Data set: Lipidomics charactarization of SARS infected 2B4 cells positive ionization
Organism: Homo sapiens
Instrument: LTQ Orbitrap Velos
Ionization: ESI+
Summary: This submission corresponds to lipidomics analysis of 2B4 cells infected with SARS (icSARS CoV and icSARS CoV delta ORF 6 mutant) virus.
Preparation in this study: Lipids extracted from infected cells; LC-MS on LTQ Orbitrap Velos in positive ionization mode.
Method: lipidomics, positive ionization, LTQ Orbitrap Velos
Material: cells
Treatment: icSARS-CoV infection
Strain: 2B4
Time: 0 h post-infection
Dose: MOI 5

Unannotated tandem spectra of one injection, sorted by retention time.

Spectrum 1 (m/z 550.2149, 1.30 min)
#MZ	Rel. Int.
149.0440	47
167.0548	16
207.0310	4
209.0092	4
221.0832	100
225.0419	57
239.0937	49
281.0502	18
295.1016	23
299.0604	34
313.1180	3
355.0696	9
369.1203	12
529.5427	3

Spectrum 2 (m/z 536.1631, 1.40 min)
#MZ	Rel. Int.
149.0442	44
167.0547	16
221.0831	11
223.0625	8
225.0417	3
239.0939	5
281.0498	63
299.0603	100
341.0156	7
344.9746	26
359.0268	15
415.0342	36
520.9150	9

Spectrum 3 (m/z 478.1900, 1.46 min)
#MZ	Rel. Int.
220.9782	3
369.1821	3
371.0620	20
434.0927	3
445.1188	4
460.1021	20
461.1378	100
462.0632	3
469.5504	4
478.1911	3

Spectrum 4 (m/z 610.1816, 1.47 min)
#MZ	Rel. Int.
149.0441	13
167.0541	4
221.0831	25
239.0936	13
281.0494	12
285.0083	33
299.0605	21
344.9736	6
355.0681	100
400.9829	10
415.0344	7
418.9924	7

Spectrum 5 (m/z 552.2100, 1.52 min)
#MZ	Rel. Int.
221.0287	16
222.0690	7
223.0096	10
295.0665	5
296.1244	5
297.1221	10
369.1519	8
370.1005	9
371.1426	24
433.2567	3
443.0433	4
445.1008	18
490.1458	3
516.2845	4
519.1457	5
534.2572	42
535.1639	100
541.2123	4
543.4402	7

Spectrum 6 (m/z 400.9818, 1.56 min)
#MZ	Rel. Int.
201.1212	11
213.0350	5
243.1555	6
281.2700	6
282.1611	5
286.2071	6
299.1072	21
300.1523	33
301.1696	10
311.2830	7
327.1245	8
329.2596	6
341.1100	17
357.1838	15
365.1987	10
369.6873	5
382.3969	18
383.1868	100
384.2133	32
385.9506	24
392.1319	9
392.8467	16

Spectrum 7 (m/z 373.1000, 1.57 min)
#MZ	Rel. Int.
91.0571	11
97.8644	4
101.0078	4
111.0430	11
149.0446	7
151.0403	12
187.0956	38
262.9705	5
270.1002	5
283.2622	16
285.0081	20
286.0093	19
287.0052	100
301.0575	8
303.0143	5
325.2506	6
357.0664	49

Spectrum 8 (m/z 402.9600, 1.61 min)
#MZ	Rel. Int.
213.2108	6
270.1451	5
283.2575	61
315.6584	5
325.0626	8
325.9915	6
329.1393	7
331.1414	6
341.1480	5
343.1432	20
345.1120	8
357.2426	9
359.1734	18
367.2425	9
372.7868	8
374.2351	7
384.3287	24
385.1234	100
385.9759	44
386.9291	10
387.9750	48
394.4712	11

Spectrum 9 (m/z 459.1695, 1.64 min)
#MZ	Rel. Int.
265.1907	5
269.2566	5
339.3042	9
353.3141	6
371.0690	11
377.2837	8
383.1693	6
385.2733	11
387.3522	7
397.1526	7
399.2202	7
403.2217	16
413.1534	9
415.3027	18
420.8412	8
440.0990	6
441.1340	100
442.1489	52
443.1198	7
448.2211	18
450.4792	28
451.2673	6

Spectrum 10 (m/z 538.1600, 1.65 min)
#MZ	Rel. Int.
149.0441	67
151.0409	18
167.0545	22
221.0826	11
223.0641	10
281.0497	55
282.0499	26
283.0469	65
299.0602	93
300.0605	45
301.0573	100
343.0137	9
344.9763	12
346.9723	32
359.0265	8
361.0251	15
416.0359	8
417.0326	64
460.9508	25
520.0275	9
521.9169	32
522.9140	29

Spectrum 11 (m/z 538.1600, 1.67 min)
#MZ	Rel. Int.
281.0015	9
282.1149	5
282.9971	10
505.1161	35
519.4309	4
520.2327	21
521.1202	100
521.7355	8
528.8774	4

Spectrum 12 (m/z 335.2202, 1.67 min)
#MZ	Rel. Int.
95.0851	5
96.9144	4
149.0231	6
235.1499	4
239.7655	5
248.9375	5
335.2175	100

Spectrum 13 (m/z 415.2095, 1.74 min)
#MZ	Rel. Int.
91.0445	3
119.0356	100
126.9869	7
133.0260	7
227.0355	5
247.1578	4
277.1189	6
295.0487	31
326.9383	5
379.3429	4
397.2300	21
398.2021	8

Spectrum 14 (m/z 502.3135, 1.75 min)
#MZ	Rel. Int.
121.0276	100
125.9177	39
141.9115	33
268.8568	38
340.0791	37
347.7755	32
374.2074	34
395.0693	55
409.1059	46
485.1220	88
500.0204	36

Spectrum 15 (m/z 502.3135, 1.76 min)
#MZ	Rel. Int.
281.0529	20
361.2569	62
379.2757	8
415.1743	19
440.1629	8
442.3141	13
457.3553	9
458.2529	19
459.2092	22
460.2892	8
466.2613	28
467.3241	10
469.1785	9
472.0388	8
480.0749	8
484.2666	100
485.2294	96
485.9941	16
490.1227	9
492.9088	20
493.7864	34
495.9533	11

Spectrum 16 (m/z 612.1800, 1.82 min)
#MZ	Rel. Int.
91.0574	5
149.0441	16
195.0881	5
221.0824	32
223.0803	8
239.0931	20
241.0895	7
281.0489	11
283.0482	11
285.0078	35
286.0085	15
287.0047	23
299.0605	14
300.0617	8
301.0586	13
355.0676	64
356.0681	38
357.0655	100
389.3264	5
402.9798	17
417.0323	10
420.9966	7

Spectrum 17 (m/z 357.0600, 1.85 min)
#MZ	Rel. Int.
91.0570	17
108.0440	13
268.9872	4
270.9729	7
285.0079	24
286.0090	14
287.0054	100
357.0651	81

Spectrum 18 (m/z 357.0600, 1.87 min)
#MZ	Rel. Int.
115.1247	11
227.1008	6
245.1989	17
265.3043	11
267.0991	23
268.0621	23
268.9653	88
271.0771	10
281.3421	7
285.1013	15
287.1248	10
295.1349	10
297.1306	10
299.3031	5
313.0249	6
315.0408	6
321.3472	12
327.1766	9
329.3198	10
339.1415	100
340.1408	76
341.1308	27

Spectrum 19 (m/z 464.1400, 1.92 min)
#MZ	Rel. Int.
123.0548	30
148.0971	24
168.8764	21
199.8756	20
224.1542	22
236.7945	20
281.2301	21
292.3525	21
297.8782	21
404.9362	100
446.0025	27

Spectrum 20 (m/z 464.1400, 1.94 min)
#MZ	Rel. Int.
366.4354	4
382.0240	3
404.1204	6
420.1239	5
428.4352	7
429.2771	4
442.8285	6
446.1494	56
447.0807	100
447.8640	4
454.5053	8

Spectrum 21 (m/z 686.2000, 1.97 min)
#MZ	Rel. Int.
341.0605	10
342.0812	6
342.9979	11
355.0224	13
356.0446	5
357.0331	12
429.1422	40
430.1759	31
431.0638	100
658.4679	6
664.4552	4
665.6706	4
668.2414	24
669.1782	18
669.8495	3
674.7097	47
677.5784	9
680.6235	5

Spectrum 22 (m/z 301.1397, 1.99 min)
#MZ	Rel. Int.
130.1525	5
185.1107	6
207.1961	5
211.1092	8
212.1127	6
227.1503	34
228.0771	5
228.9668	6
240.1993	31
241.1355	14
242.0838	6
245.0782	7
255.1629	26
257.0421	6
258.7496	11
265.1709	8
266.1138	7
269.2201	5
273.2145	9
283.0715	100
284.1243	36
292.1620	12

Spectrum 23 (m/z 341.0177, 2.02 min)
#MZ	Rel. Int.
171.0746	5
267.1974	6
269.0891	4
276.8546	4
281.2778	7
285.2575	10
297.1619	8
299.2624	3
305.1025	7
322.0894	13
323.1737	100
324.1697	5
325.0419	11
325.9540	23

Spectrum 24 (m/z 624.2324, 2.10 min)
#MZ	Rel. Int.
147.1028	3
149.0442	43
167.0553	10
184.0698	4
207.9053	4
209.0112	6
221.0832	100
225.0419	74
227.0215	6
230.9568	4
239.0936	54
281.0496	23
295.1014	35
299.0600	39
313.1129	8
355.0667	6
369.1186	8
439.3418	5
454.5013	4
497.2395	4
503.0858	8
568.3240	4

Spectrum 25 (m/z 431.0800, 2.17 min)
#MZ	Rel. Int.
208.8640	11
210.8789	3
311.2317	5
318.8864	58
319.9661	4
320.8521	97
321.9004	5
341.0211	9
342.0049	7
342.9724	51
413.0338	100
414.0684	9

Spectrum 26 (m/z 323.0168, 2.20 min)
#MZ	Rel. Int.
98.9839	1
175.0017	1
251.0327	3
295.0219	4
304.0225	11
305.0261	5
323.0168	100

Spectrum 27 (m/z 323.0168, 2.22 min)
#MZ	Rel. Int.
203.2230	8
210.9164	20
213.1015	4
225.0774	6
236.1376	5
237.1151	5
261.2104	5
263.0391	11
264.0346	8
265.1562	5
267.2563	4
277.0515	4
279.1917	7
281.0385	7
287.0700	17
288.0305	9
295.0403	6
304.2425	15
305.1475	100
305.9660	33
307.0181	5
313.8492	6

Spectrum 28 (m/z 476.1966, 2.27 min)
#MZ	Rel. Int.
221.0150	6
295.0702	3
369.0802	23
420.2142	11
440.9842	4
443.1204	6
458.3590	10
459.1309	100
459.7968	5

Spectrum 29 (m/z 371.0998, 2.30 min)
#MZ	Rel. Int.
91.0570	18
149.0442	26
150.0429	4
151.0409	12
167.0546	12
169.0512	4
266.9974	6
268.9772	10
281.0498	6
283.0474	8
285.0081	100
299.0599	11
301.0573	14
355.0672	8

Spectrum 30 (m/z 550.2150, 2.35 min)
#MZ	Rel. Int.
149.0441	37
167.0545	12
209.0107	5
221.0831	100
225.0417	52
235.1466	4
239.0940	53
245.0670	5
281.0499	21
295.1024	21
299.0601	26
336.2063	4
338.2339	4
353.3080	4
369.1180	8
473.2636	4
479.4973	4

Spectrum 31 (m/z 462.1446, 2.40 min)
#MZ	Rel. Int.
443.4467	5
444.1602	16
445.1160	100
453.1192	10
453.8140	3

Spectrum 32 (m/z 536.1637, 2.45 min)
#MZ	Rel. Int.
149.0441	40
167.0547	13
221.0832	10
223.0624	7
225.0421	4
239.0938	5
281.0498	61
299.0603	100
341.0154	6
344.9745	24
359.0269	15
415.0342	33
520.9153	10

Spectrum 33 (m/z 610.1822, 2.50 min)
#MZ	Rel. Int.
91.0569	4
149.0442	11
167.0545	5
221.0829	27
239.0936	16
281.0500	11
285.0082	30
299.0601	22
344.9750	4
355.0679	100
400.9833	9
415.0341	8
418.9930	8

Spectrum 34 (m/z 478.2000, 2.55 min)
#MZ	Rel. Int.
297.1655	4
369.1606	7
371.1183	18
434.2579	4
445.0987	5
459.4237	4
460.1592	26
461.1377	100
469.0837	7

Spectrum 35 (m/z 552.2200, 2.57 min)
#MZ	Rel. Int.
221.0251	16
222.0785	5
223.0152	14
295.2885	8
297.1341	11
369.1221	8
370.1514	5
371.0852	19
445.0991	15
508.2305	6
509.0909	3
517.0486	5
519.1583	4
530.1812	4
534.1195	36
535.1379	100
543.0236	8
543.7651	6

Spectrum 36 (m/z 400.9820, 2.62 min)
#MZ	Rel. Int.
199.0894	8
283.1825	13
284.2968	6
298.3040	6
299.2286	16
300.1380	42
301.1386	19
323.1466	6
337.1582	7
341.0478	21
356.1779	6
357.1712	8
359.0438	9
365.2729	7
373.1232	7
379.0713	6
382.3977	16
383.1790	100
384.1339	23
385.9713	31
391.9800	6
392.7978	6

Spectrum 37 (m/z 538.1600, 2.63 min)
#MZ	Rel. Int.
149.0444	77
151.0410	18
167.0547	24
221.0831	13
223.0638	12
281.0500	50
282.0496	30
283.0472	58
299.0604	94
300.0611	45
301.0576	100
344.9754	13
346.9735	34
361.0248	20
417.0331	63
460.9484	18
491.0846	16
502.0543	20
520.0833	19
521.0722	12
521.9172	39
522.9144	24

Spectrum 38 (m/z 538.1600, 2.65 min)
#MZ	Rel. Int.
281.1150	8
282.0941	5
283.0251	10
505.0956	38
519.3965	7
520.1588	34
521.1270	100

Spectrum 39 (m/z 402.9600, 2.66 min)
#MZ	Rel. Int.
120.9991	9
138.1841	8
159.1701	9
200.0673	8
238.8140	9
253.9753	9
264.8274	7
283.2615	100
284.2650	22
317.8309	9
344.9745	17
345.9752	26
382.7424	8
385.0803	52
386.9299	94
392.4362	9

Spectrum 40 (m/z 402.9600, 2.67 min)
#MZ	Rel. Int.
277.2014	5
283.2028	31
284.2088	10
317.1743	4
323.0621	4
341.1363	12
342.1219	5
343.1039	9
358.3795	4
359.2148	15
360.2568	4
361.0833	9
367.2838	8
371.9646	5
375.3405	4
384.2252	17
385.0691	100
386.1292	51
387.0333	11
387.9767	30
391.0340	4
394.0732	12

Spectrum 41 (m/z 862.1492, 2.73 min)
#MZ	Rel. Int.
283.0290	4
438.3083	11
672.4828	5
676.7000	5
677.5321	8
686.3324	4
719.3924	6
721.0701	5
726.1681	3
740.3983	5
776.1852	9
800.2827	5
809.1315	11
818.4733	4
820.3231	4
827.2020	69
841.9138	8
843.5675	4
844.9506	100
845.8991	4
849.2812	6
854.1375	4

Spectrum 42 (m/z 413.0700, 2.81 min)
#MZ	Rel. Int.
111.0272	4
129.0782	5
188.9785	7
213.2433	5
227.1408	6
255.2003	12
266.8923	4
269.2238	12
273.3170	6
301.1149	87
313.1606	16
337.3551	6
355.1849	4
367.1035	5
369.2754	8
371.2758	7
377.1785	7
394.2499	18
395.2032	100
396.1294	41
398.3923	5
403.7991	31

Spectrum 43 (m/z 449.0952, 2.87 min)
#MZ	Rel. Int.
295.2793	6
319.0941	4
345.1689	3
351.2449	7
391.1835	3
393.1828	17
404.3142	4
405.2758	4
406.9367	8
407.9996	3
414.2729	4
417.6877	4
426.7947	3
427.9559	4
430.1974	8
431.1628	49
432.0826	100
433.0768	52
434.0278	7
440.3477	10

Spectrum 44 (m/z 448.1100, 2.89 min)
#MZ	Rel. Int.
343.9763	4
395.2581	5
404.1815	10
413.3163	4
429.2531	11
430.1345	42
431.1139	19
432.0378	100
438.9281	8
439.7393	7

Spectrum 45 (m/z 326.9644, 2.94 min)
#MZ	Rel. Int.
98.9839	46
133.0852	2
174.9914	12
233.0353	4
251.0449	2
268.9753	1
285.0075	3
308.0605	4
311.9384	2
326.9611	100

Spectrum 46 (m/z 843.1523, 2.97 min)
#MZ	Rel. Int.
411.0589	76
412.0430	100
808.1151	36

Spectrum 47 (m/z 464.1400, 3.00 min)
#MZ	Rel. Int.
101.9888	12
171.0067	11
214.9069	14
279.0260	15
338.8806	15
397.2868	14
404.9399	100
450.7239	14

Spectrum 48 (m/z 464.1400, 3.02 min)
#MZ	Rel. Int.
404.2238	5
406.7880	4
419.3968	5
420.1847	10
421.1265	3
428.0590	7
429.2123	8
435.9776	7
446.2115	82
447.1483	100
452.9496	8
454.5282	7

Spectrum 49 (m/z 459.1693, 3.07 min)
#MZ	Rel. Int.
339.2300	18
357.1395	5
361.3083	6
377.8206	5
378.7314	5
393.2578	5
396.3109	5
399.2261	10
400.3517	6
403.2364	14
413.1328	9
415.1982	22
417.2701	12
423.0994	11
424.1068	5
436.6812	19
437.5063	8
441.2065	100
442.1675	37
443.7329	6
449.9226	11
450.8597	17

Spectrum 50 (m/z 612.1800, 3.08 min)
#MZ	Rel. Int.
149.0444	21
167.0550	6
221.0835	28
222.0845	6
223.0804	12
239.0938	14
241.0914	6
281.0499	12
283.0468	6
285.0085	33
286.0097	11
287.0055	27
299.0607	21
300.0619	8
301.0583	14
346.9725	8
355.0685	51
356.0691	37
357.0659	100
402.9815	9
417.0329	11
420.9907	9

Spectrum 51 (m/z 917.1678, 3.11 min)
#MZ	Rel. Int.
412.0428	46
487.1103	7
502.0998	30
806.1018	17
863.1306	4
881.1442	19
899.1564	100
917.1564	5

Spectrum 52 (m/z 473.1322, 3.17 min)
#MZ	Rel. Int.
413.0515	100
429.1332	4
431.0548	92
455.0835	15
456.0632	3

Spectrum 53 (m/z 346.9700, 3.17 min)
#MZ	Rel. Int.
108.0440	100
109.0471	7
239.0804	4
254.0442	9
269.9773	12
311.0389	9
329.0499	15

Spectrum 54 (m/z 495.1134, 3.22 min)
#MZ	Rel. Int.
325.2928	6
351.2650	8
377.2784	9
399.2816	5
410.4205	5
419.3911	5
420.8101	4
435.1384	21
436.4558	7
437.0896	6
450.5067	7
451.3201	4
453.0800	48
454.0763	19
459.3314	10
460.9618	4
471.9257	10
474.5727	7
477.0540	100
478.1439	32
483.3695	6
486.5421	13

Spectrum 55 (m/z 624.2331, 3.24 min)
#MZ	Rel. Int.
207.0151	8
221.0547	53
295.1024	61
367.2933	6
369.1375	46
425.3679	19
439.2877	44
443.1387	24
503.0792	12
517.2693	16
561.9379	13
571.7510	7
580.2977	13
581.3140	8
588.2153	13
596.2165	9
602.0829	6
604.0466	8
605.6327	16
606.3465	64
607.2260	100
614.9249	9

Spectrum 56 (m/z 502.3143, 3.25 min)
#MZ	Rel. Int.
121.0276	88
156.9481	30
180.8821	26
226.9894	28
283.6903	29
315.9972	29
374.0410	22
395.0572	36
409.1079	57
424.7814	23
466.8745	25
475.0919	27
485.1179	100

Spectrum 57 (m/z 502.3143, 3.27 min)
#MZ	Rel. Int.
281.0049	36
359.8962	7
361.3032	36
403.0403	7
404.2413	8
415.0066	24
416.8358	7
440.2874	9
442.2202	9
449.3377	11
456.2915	7
458.2797	27
459.2925	13
466.3390	16
467.2135	18
480.5543	21
481.2056	7
484.2650	85
485.2775	100
486.2060	6
493.3425	41
494.2784	27

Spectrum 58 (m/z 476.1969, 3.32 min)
#MZ	Rel. Int.
221.0494	5
295.0663	4
369.0956	27
420.1933	10
443.0951	5
458.4840	12
459.1470	100
467.1300	3

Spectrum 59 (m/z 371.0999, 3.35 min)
#MZ	Rel. Int.
91.0571	17
149.0441	32
150.0428	3
151.0408	12
167.0549	8
169.0511	5
266.9982	4
268.9777	8
281.0496	8
283.0469	11
285.0082	100
299.0599	13
301.0574	14
355.0690	7
371.0986	3

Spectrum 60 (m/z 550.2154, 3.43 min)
#MZ	Rel. Int.
149.0443	43
167.0544	11
221.0833	100
225.0419	56
227.0206	5
239.0939	61
281.0498	21
285.0060	3
295.1020	22
299.0605	29
313.1122	3
355.0688	10
359.0290	4
369.1192	12

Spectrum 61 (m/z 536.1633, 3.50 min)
#MZ	Rel. Int.
149.0443	41
167.0548	13
221.0835	9
223.0627	9
225.0419	3
239.0940	5
281.0501	60
299.0606	100
326.9646	3
341.0164	7
344.9751	24
359.0271	16
415.0347	33
520.9166	5

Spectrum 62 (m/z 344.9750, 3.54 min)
#MZ	Rel. Int.
315.0409	4
326.1892	14
327.0854	100
328.1053	7
328.9427	25

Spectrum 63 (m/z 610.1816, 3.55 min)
#MZ	Rel. Int.
91.0570	4
149.0443	13
167.0547	4
221.0833	25
239.0938	13
281.0499	14
285.0084	34
299.0605	18
344.9747	6
355.0684	100
400.9832	9
415.0339	8
418.9933	8
